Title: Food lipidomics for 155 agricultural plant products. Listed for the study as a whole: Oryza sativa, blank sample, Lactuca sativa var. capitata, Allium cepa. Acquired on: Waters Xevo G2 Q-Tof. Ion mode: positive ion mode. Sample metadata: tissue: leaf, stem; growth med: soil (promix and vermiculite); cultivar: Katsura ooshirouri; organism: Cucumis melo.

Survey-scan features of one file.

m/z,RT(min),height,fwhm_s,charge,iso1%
167.030,6.94,3.1e2,5,-,-
714.514,6.95,5.1e2,4,-,-
864.759,6.95,4.0e2,3,-,-
338.345,6.95,3.9e2,11,-,-
784.592,6.95,3.7e2,5,-,-
554.437,6.95,3.6e2,9,-,-
199.168,6.95,3.4e2,6,-,-
748.609,6.96,4.2e2,10,-,-
279.159,6.96,3.9e2,5,-,-
895.541,6.97,6.5e2,4,-,-
183.153,6.97,5.8e2,4,-,-
695.602,6.97,3.7e2,4,-,-
147.932,6.97,1.2e3,19,-,-
188.958,6.97,7.5e2,7,-,-
125.110,6.97,7.3e2,7,-,-
1463.957,6.97,3.8e2,6,-,-
582.586,6.97,3.1e2,3,-,-
782.572,6.97,3.1e2,9,-,-
167.034,6.97,3.0e2,2,-,-
715.508,6.98,4.2e2,14,-,-
199.173,6.98,3.8e2,3,-,-
975.822,6.98,3.7e2,1,-,-
886.732,6.98,7.6e2,4,-,-
171.149,6.98,6.7e2,16,-,-
549.523,6.98,6.2e2,3,-,-
392.287,6.98,5.9e2,3,-,-
757.556,6.98,5.7e2,4,-,-
718.666,6.98,5.4e2,4,-,-
813.644,6.98,4.3e2,2,-,-
550.529,6.98,4.2e2,4,-,-
552.443,6.98,3.5e2,3,-,-
553.430,6.99,6.2e2,1,-,-
521.510,6.99,5.6e2,1,-,-
849.285,6.99,5.2e2,5,-,-
874.576,6.99,3.6e2,7,-,-
1438.957,6.99,3.1e2,4,-,-
690.500,6.99,8.6e2,2,-,-
207.161,6.99,5.2e2,4,-,-
778.548,6.99,5.0e2,3,-,-
718.691,6.99,4.3e2,4,-,-
137.107,6.99,3.7e2,7,-,-
149.932,7.00,1.1e3,8,-,-
918.738,7.00,4.0e2,4,-,-
780.540,7.00,3.8e2,2,-,-
142.124,7.00,3.7e2,3,-,-
169.133,7.01,1.4e3,17,-,-
848.289,7.01,1.2e3,4,-,-
885.715,7.01,1.1e3,6,-,-
846.285,7.01,1.1e3,4,-,-
847.299,7.01,1.1e3,3,-,-
128.108,7.01,8.6e2,18,-,-
553.444,7.01,4.9e2,4,-,-
183.149,7.01,4.7e2,2,-,-
784.599,7.01,4.5e2,2,-,-
755.666,7.01,4.4e2,2,-,-
695.616,7.01,3.9e2,6,-,-
680.692,7.01,3.6e2,1,-,-
689.505,7.01,3.5e2,2,-,-
190.959,7.01,6.6e2,5,-,-
129.103,7.01,4.8e2,17,-,-
735.673,7.01,3.2e2,3,-,-
847.287,7.02,1.1e3,4,-,-
734.660,7.02,7.0e2,4,-,-
918.758,7.02,4.4e2,2,-,-
691.505,7.02,4.2e2,3,-,-
887.754,7.02,3.8e2,3,-,-
828.637,7.02,3.4e2,2,1,76
846.299,7.02,1.4e3,3,-,-
573.486,7.02,4.9e2,4,-,-
581.457,7.02,4.2e2,2,-,-
580.465,7.02,1.1e3,8,1,38
170.127,7.02,1.1e3,2,-,-
755.693,7.02,8.1e2,1,-,-
1463.975,7.02,4.4e2,2,-,-
892.563,7.02,3.8e2,2,-,-
765.736,7.02,3.5e2,2,-,-
893.540,7.03,1.4e3,8,-,-
188.960,7.03,1.1e3,6,-,-
756.696,7.03,8.9e2,3,-,-
1440.993,7.03,4.8e2,10,-,-
1415.978,7.03,4.0e2,2,-,-
392.293,7.03,3.9e2,4,-,-
689.475,7.03,3.3e2,2,-,-
743.521,7.03,8.6e2,4,-,-
1466.014,7.03,6.9e2,5,-,-
537.447,7.03,6.9e2,3,-,-
1010.853,7.03,5.4e2,5,1,80
895.555,7.03,5.2e2,2,-,-
690.526,7.03,4.3e2,2,-,-
520.509,7.04,1.1e3,2,-,-
745.523,7.04,7.0e2,2,-,-
756.669,7.04,5.0e2,3,-,-
693.439,7.04,4.5e2,4,-,-
892.528,7.04,3.7e2,1,-,-
391.283,7.04,1.3e3,10,1,33
636.650,7.04,1.1e3,2,1,30
151.121,7.04,8.4e2,5,-,-
1466.998,7.04,7.3e2,14,-,-
620.624,7.04,7.0e2,4,1,62
764.708,7.04,5.5e2,3,-,-
207.160,7.04,4.8e2,9,-,-
743.494,7.04,4.4e2,3,-,-
755.662,7.04,3.8e2,2,-,-
566.549,7.04,3.3e2,4,-,-
908.521,7.05,4.5e2,3,-,-
713.492,7.05,4.2e2,4,-,-
167.036,7.05,3.5e2,6,-,-
724.693,7.05,7.0e2,4,-,-
549.521,7.05,7.0e2,5,-,-
846.277,7.05,6.3e2,3,-,-
759.577,7.05,5.4e2,12,1,60
171.153,7.05,5.3e2,10,-,-
805.533,7.05,4.5e2,4,-,-
580.576,7.05,4.1e2,3,-,-
769.647,7.05,4.1e2,2,-,-
199.172,7.05,4.0e2,6,-,-
806.661,7.05,4.0e2,3,-,-
807.674,7.05,3.9e2,4,-,-
564.553,7.05,3.5e2,3,-,-
427.378,7.06,4.9e2,6,-,-
139.124,7.06,3.7e2,11,-,-
734.633,7.06,3.5e2,3,-,-
551.424,7.06,3.4e2,8,-,-
838.684,7.06,3.2e2,3,-,-
894.541,7.07,1.3e3,10,-,-
750.618,7.07,9.8e2,6,-,-
125.108,7.07,4.9e2,8,-,-
1440.973,7.07,4.1e2,8,-,-
142.122,7.07,3.7e2,6,-,-
894.556,7.08,6.5e2,13,-,-
137.107,7.08,4.2e2,3,-,-
1442.026,7.08,3.2e2,5,-,-
996.800,7.08,3.0e2,2,-,-
747.607,7.09,1.1e3,9,-,-
170.131,7.09,9.7e2,4,-,-
537.434,7.09,9.5e2,8,-,-
1441.997,7.09,6.1e2,5,-,-
409.380,7.09,3.6e2,3,-,-
1468.976,7.10,4.3e2,5,-,-
573.474,7.10,3.0e2,5,-,-
817.607,7.12,1.5e3,7,-,-
888.763,7.12,8.0e2,8,-,-
714.494,7.12,5.4e2,5,-,-
789.459,7.13,1.5e3,6,-,-
928.734,7.13,1.4e3,5,-,-
1468.022,7.13,1.0e3,5,-,-
712.482,7.13,8.9e2,17,-,-
183.149,7.13,7.3e2,19,-,-
690.502,7.13,6.5e2,6,-,-
681.564,7.13,6.0e2,5,-,-
155.119,7.13,5.0e2,10,-,-
718.617,7.13,3.4e2,5,-,-
716.675,7.13,3.1e2,7,-,-
545.526,7.15,1.2e3,6,-,-
893.561,7.15,8.0e2,6,-,-
237.113,7.15,6.1e2,4,-,-
883.699,7.15,6.0e2,6,-,-
889.741,7.15,6.0e2,10,-,-
751.657,7.15,5.1e2,7,-,-
1466.009,7.15,3.8e2,9,-,-
690.529,7.15,3.2e2,7,-,-
595.497,7.17,8.1e2,10,-,-
921.747,7.17,4.0e2,5,-,-
934.737,7.19,1.5e3,7,-,-
860.531,7.19,1.2e3,6,-,-
978.772,7.19,7.7e2,5,-,-
891.529,7.19,7.4e2,8,1,48
1009.799,7.19,5.0e2,5,-,-
913.654,7.19,4.5e2,6,-,-
907.513,7.19,3.7e2,11,-,-
711.468,7.19,3.5e2,7,-,-
1020.824,7.21,1.5e3,5,-,-
946.770,7.21,1.2e3,5,1,65
758.560,7.21,9.1e2,9,-,-
1467.979,7.21,7.5e2,4,-,-
909.513,7.21,5.4e2,8,-,-
626.591,7.21,5.0e2,3,-,-
906.752,7.21,4.7e2,10,-,-
671.468,7.21,4.5e2,10,-,-
873.701,7.21,4.2e2,4,-,-
581.578,7.21,4.0e2,13,-,-
427.366,7.21,3.4e2,10,-,-
964.756,7.23,9.5e2,7,-,-
710.474,7.24,6.6e2,7,-,-
1022.833,7.24,6.6e2,7,-,-
183.145,7.24,6.5e2,6,-,-
699.666,7.24,5.0e2,8,-,-
188.953,7.24,4.4e2,7,-,-
980.815,7.24,4.2e2,12,1,74
917.733,7.24,3.1e2,5,-,-
170.128,7.25,1.0e3,5,-,-
128.108,7.25,1.0e3,4,-,-
853.713,7.25,7.5e2,4,-,-
901.023,7.25,5.5e2,5,-,-
581.564,7.25,4.1e2,3,-,-
852.697,7.26,1.2e3,4,-,-
691.501,7.26,3.1e2,9,-,-
782.568,7.26,3.0e2,11,-,-
698.660,7.27,1.1e3,3,-,-
602.549,7.27,5.8e2,3,-,-
129.104,7.27,5.4e2,5,-,-
279.157,7.27,3.5e2,3,-,-
781.554,7.28,3.8e2,10,-,-
924.746,7.28,3.8e2,7,-,-
695.470,7.28,3.6e2,2,-,-
879.723,7.29,1.2e3,5,-,-
125.106,7.29,5.3e2,11,-,-
1466.960,7.29,3.4e2,2,-,-
899.731,7.29,3.2e2,4,-,-
852.708,7.30,6.1e2,1,-,-
533.531,7.30,5.2e2,2,-,-
151.127,7.30,4.5e2,2,-,-
854.734,7.30,4.2e2,2,-,-
621.591,7.30,3.3e2,4,-,-
580.564,7.30,1.4e3,11,-,-
878.724,7.30,1.4e3,3,-,-
651.405,7.30,1.0e3,3,-,-
149.023,7.30,9.8e2,38,-,-
758.575,7.30,7.4e2,3,-,-
895.534,7.30,5.5e2,8,-,-
914.773,7.30,5.4e2,4,-,-
778.529,7.30,4.5e2,6,-,-
125.109,7.30,4.3e2,5,-,-
565.550,7.30,4.2e2,4,-,-
581.555,7.30,4.2e2,3,-,-
918.733,7.30,3.2e2,3,-,-
551.429,7.30,3.2e2,2,-,-
881.741,7.31,9.2e2,5,-,-
756.541,7.31,7.7e2,3,-,-
1469.015,7.31,4.1e2,6,-,-
552.435,7.31,3.6e2,2,-,-
114.095,7.31,4.1e2,2,-,-
983.295,7.31,4.0e2,2,-,-
654.409,7.31,3.8e2,2,-,-
854.698,7.31,3.0e2,4,-,-
882.745,7.32,1.3e3,3,-,-
980.288,7.32,7.6e2,3,-,-
338.345,7.32,3.7e2,1,-,-
862.622,7.32,8.5e2,3,1,81
596.477,7.32,6.2e2,4,-,-
652.406,7.32,4.5e2,3,-,-
915.523,7.32,4.1e2,2,-,-
427.380,7.32,4.0e2,4,-,-
966.802,7.32,3.1e2,2,-,-
982.282,7.32,9.8e2,4,1,50
466.502,7.32,9.1e2,1,-,-
842.702,7.32,8.4e2,5,-,-
698.664,7.32,6.1e2,2,-,-
663.619,7.32,5.5e2,3,-,-
1467.001,7.32,4.4e2,4,-,-
726.668,7.32,3.7e2,6,-,-
747.608,7.32,3.1e2,4,-,-
158.153,7.32,3.1e2,8,-,-
855.733,7.32,3.0e2,2,-,-
688.489,7.33,1.4e3,19,-,-
534.420,7.33,8.2e2,7,-,-
780.549,7.33,5.6e2,17,-,-
890.707,7.33,6.6e2,2,-,-
895.562,7.33,4.8e2,2,-,-
812.639,7.33,3.1e2,2,-,-
778.544,7.34,4.7e2,2,-,-
842.746,7.34,4.5e2,3,-,-
869.714,7.34,4.5e2,1,-,-
508.552,7.34,3.5e2,3,-,-
908.759,7.35,1.3e3,1,-,-
139.121,7.35,6.2e2,2,-,-
889.538,7.35,5.4e2,1,2,61
759.580,7.35,4.8e2,2,-,-
188.958,7.35,1.0e3,7,-,-
464.520,7.35,9.5e2,5,-,-
1416.991,7.35,3.8e2,2,-,-
279.165,7.35,3.5e2,2,-,-
752.673,7.35,3.5e2,3,-,-
892.521,7.36,5.0e2,2,-,-
882.720,7.36,5.0e2,3,-,-
704.643,7.36,4.7e2,3,-,-
786.595,7.36,4.4e2,3,-,-
996.808,7.36,3.7e2,2,-,-
872.678,7.36,3.3e2,4,-,-
909.764,7.36,7.6e2,2,-,-
651.415,7.36,5.0e2,2,-,-
543.496,7.36,4.6e2,2,-,-
896.538,7.36,4.1e2,4,-,-
716.528,7.36,3.2e2,1,-,-
894.762,7.36,5.5e2,4,-,-
338.344,7.36,4.1e2,11,-,-
705.634,7.36,3.7e2,2,-,-
922.736,7.36,3.6e2,2,-,-
540.464,7.36,3.4e2,4,-,-
690.501,7.37,7.6e2,6,-,-
188.960,7.37,5.3e2,3,-,-
142.123,7.37,3.5e2,2,-,-
782.594,7.37,3.2e2,1,-,-
936.746,7.37,3.1e2,4,-,-
871.686,7.37,5.9e2,2,-,-
1039.891,7.37,4.1e2,10,-,-
301.218,7.37,4.0e2,3,-,-
907.537,7.37,3.7e2,4,-,-
1038.874,7.38,4.6e2,9,-,-
129.104,7.38,3.9e2,7,-,-
170.156,7.38,3.6e2,6,-,-
595.486,7.38,1.2e3,1,-,-
170.129,7.38,1.0e3,2,-,-
190.953,7.38,9.7e2,2,-,-
909.522,7.38,4.6e2,4,-,-
712.483,7.39,6.8e2,3,-,-
427.369,7.39,3.9e2,2,-,-
542.490,7.39,3.4e2,2,-,-
581.579,7.39,3.2e2,2,-,-
693.446,7.39,3.2e2,2,-,-
758.564,7.39,8.6e2,8,-,-
167.034,7.39,5.3e2,2,-,-
782.563,7.39,4.0e2,1,-,-
780.555,7.40,5.2e2,6,-,-
921.303,7.40,9.8e2,2,1,88
868.760,7.40,6.4e2,4,-,-
125.109,7.40,5.9e2,2,-,-
695.453,7.40,5.1e2,4,-,-
757.540,7.40,4.7e2,3,-,-
871.666,7.41,5.2e2,2,-,-
301.214,7.41,4.8e2,12,-,-
199.170,7.41,4.0e2,4,-,-
657.588,7.41,5.3e2,2,-,-
914.767,7.41,3.2e2,7,-,-
1024.836,7.45,8.0e2,12,1,61
188.956,7.45,6.4e2,8,-,-
537.365,7.45,4.4e2,8,-,-
980.790,7.45,4.1e2,10,-,-
156.141,7.45,3.6e2,11,-,-
913.661,7.47,1.4e3,6,-,-
712.498,7.47,9.5e2,11,-,-
1010.816,7.47,8.2e2,10,-,-
789.691,7.47,7.4e2,8,-,-
155.113,7.47,6.5e2,10,-,-
785.590,7.47,6.0e2,9,-,-
715.509,7.47,4.0e2,13,-,-
573.477,7.47,3.6e2,22,-,-
205.193,7.47,3.2e2,8,-,-
856.728,7.50,1.2e3,6,-,-
894.551,7.50,1.1e3,8,-,-
1010.835,7.50,7.5e2,11,1,56
191.180,7.50,6.2e2,6,-,-
536.360,7.50,4.8e2,9,-,-
938.757,7.50,3.1e2,12,-,-
813.763,7.52,5.7e2,10,-,-
690.504,7.54,1.2e3,32,-,-
916.791,7.54,1.1e3,6,-,-
671.460,7.54,6.0e2,14,-,-
799.754,7.54,5.3e2,11,-,-
917.809,7.54,5.0e2,6,-,-
536.346,7.54,3.7e2,10,-,-
880.731,7.56,1.5e3,5,-,-
830.694,7.56,6.2e2,9,-,-
883.728,7.56,6.0e2,7,-,-
745.654,7.56,5.3e2,4,-,-
611.554,7.56,4.6e2,4,-,-
829.684,7.56,4.2e2,9,-,-
891.749,7.56,3.4e2,12,-,-
746.665,7.58,4.6e2,6,-,-
392.285,7.58,4.1e2,10,-,-
171.153,7.58,3.3e2,10,-,-
409.382,7.59,1.1e3,10,-,-
782.648,7.59,9.3e2,7,-,-
427.380,7.59,6.4e2,14,-,-
534.423,7.59,5.7e2,5,-,-
279.157,7.59,3.9e2,13,-,-
1049.861,7.59,3.5e2,9,-,-
783.638,7.60,6.9e2,5,-,-
745.588,7.60,6.4e2,3,-,-
994.850,7.61,7.5e2,9,-,-
151.125,7.61,5.6e2,21,-,-
767.698,7.61,5.6e2,3,-,-
301.220,7.61,4.1e2,15,-,-
756.552,7.61,1.3e3,27,1,41
188.956,7.61,1.0e3,7,-,-
573.488,7.61,5.8e2,9,-,-
155.122,7.61,5.2e2,19,-,-
714.526,7.61,4.4e2,10,-,-
552.437,7.61,4.3e2,6,-,-
766.635,7.61,4.0e2,3,-,-
686.646,7.61,3.9e2,3,-,-
778.538,7.61,3.3e2,2,-,-
764.633,7.62,1.2e3,11,-,-
766.670,7.62,1.2e3,4,-,-
190.958,7.62,1.1e3,7,-,-
754.694,7.62,6.3e2,12,-,-
1183.775,7.62,5.0e2,6,-,-
413.320,7.62,5.0e2,7,-,-
716.526,7.62,4.1e2,12,-,-
912.739,7.62,3.4e2,3,-,-
279.162,7.62,3.2e2,12,-,-
444.374,7.63,9.8e2,19,-,-
764.657,7.63,9.4e2,13,-,-
691.499,7.63,4.2e2,25,-,-
784.597,7.63,3.7e2,10,-,-
1179.778,7.64,1.5e3,6,1,75
149.933,7.64,1.4e3,21,-,-
177.163,7.64,1.2e3,11,-,-
872.556,7.64,1.0e3,9,-,-
551.418,7.64,9.8e2,10,-,-
